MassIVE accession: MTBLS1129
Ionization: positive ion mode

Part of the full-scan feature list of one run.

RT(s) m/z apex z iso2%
179 460.237 1.7e4 - -
179 523.932 1.4e4 3 -
179 625.288 1.1e4 - -
179 375.177 1.1e4 - -
179 648.333 8.4e3 2 -
179 469.470 7.8e3 - -
179 619.628 6.5e3 3 -
179 464.719 6.4e3 - -
179 464.973 6.4e3 - -
179 478.204 6.4e3 2 -
179 497.771 6.1e3 2 -
180 440.741 2.6e4 - -
180 624.614 2.0e4 - -
180 375.376 1.1e4 - -
180 375.171 9.5e3 - -
180 375.575 6.7e3 - -
180 637.264 6.4e3 - -
180 332.215 5.5e3 - -
180 465.226 5.3e3 - -
180 318.193 5.2e3 - -
180 436.754 3.4e4 - -
180 449.563 1.7e4 - -
180 183.185 9.4e3 - -
180 337.428 8.4e3 - -
180 664.665 8.1e3 3 -
180 666.357 5.2e3 - -
180 524.779 1.4e4 2 -
180 673.845 7.0e3 - -
181 316.052 2.2e4 - -
181 198.939 2.0e4 - -
181 120.080 1.2e4 - -
181 273.953 1.0e4 - -
181 541.287 4.0e4 2 -
181 577.306 1.6e4 2 -
181 352.841 1.3e4 - -
181 373.845 9.7e3 3 -
181 272.933 8.7e3 - -
181 353.167 8.1e3 - -
181 765.879 6.5e3 - -
181 177.953 6.0e3 - -
182 783.851 1.1e4 2 -
182 600.323 7.6e3 3 -
182 566.597 1.3e4 3 -
182 456.678 7.8e3 - -
182 535.555 5.5e3 3 -
182 437.699 5.2e3 - -
182 406.134 3.2e4 1 43
182 830.417 2.2e4 2 -
182 483.252 1.6e4 - -
182 425.453 1.6e4 - -
182 425.204 1.6e4 2 -
182 608.382 1.4e4 1 -
182 483.055 1.3e4 - -
182 603.564 9.7e3 2 -
182 613.332 8.8e3 - -
182 548.274 8.3e3 - -
182 483.658 6.5e3 - -
182 547.948 5.8e3 - -
183 603.813 1.2e4 2 -
183 497.577 1.2e4 3 -
183 419.952 1.8e4 2 -
183 420.203 1.7e4 - -
183 559.600 1.6e4 3 -
183 255.945 1.2e4 - -
183 457.265 6.8e3 - -
184 532.916 3.9e4 3 -
184 399.943 2.6e4 2 -
184 400.189 2.5e4 - -
184 515.611 1.3e4 3 -
184 798.869 1.1e4 2 -
184 528.259 1.1e4 3 -
184 524.942 8.8e3 3 -
184 457.010 8.0e3 2 -
184 545.567 7.6e3 3 -
184 772.913 6.6e3 2 -
184 416.196 5.8e3 - -
184 791.389 5.7e3 2 -
184 409.430 5.4e3 - -
184 536.305 2.2e4 - -
184 397.227 2.0e4 2 -
184 539.797 1.2e4 2 -
184 540.042 1.2e4 - -
184 527.592 6.6e3 3 -
184 678.857 5.7e3 - -
184 515.421 4.3e4 1 6
184 539.790 1.1e4 2 -
185 690.345 1.1e4 - -
185 496.592 9.9e3 3 -
185 364.653 7.4e3 2 -
185 443.770 7.4e3 2 -
185 350.165 6.7e3 - -
185 487.218 5.6e3 - -
185 609.806 5.2e3 - -
185 721.348 2.2e4 2 -
185 493.882 1.3e4 3 -
185 370.665 1.1e4 2 -
185 370.917 9.9e3 - -
185 662.809 9.0e3 - -
185 558.610 6.7e3 3 -
185 475.561 5.7e3 - -
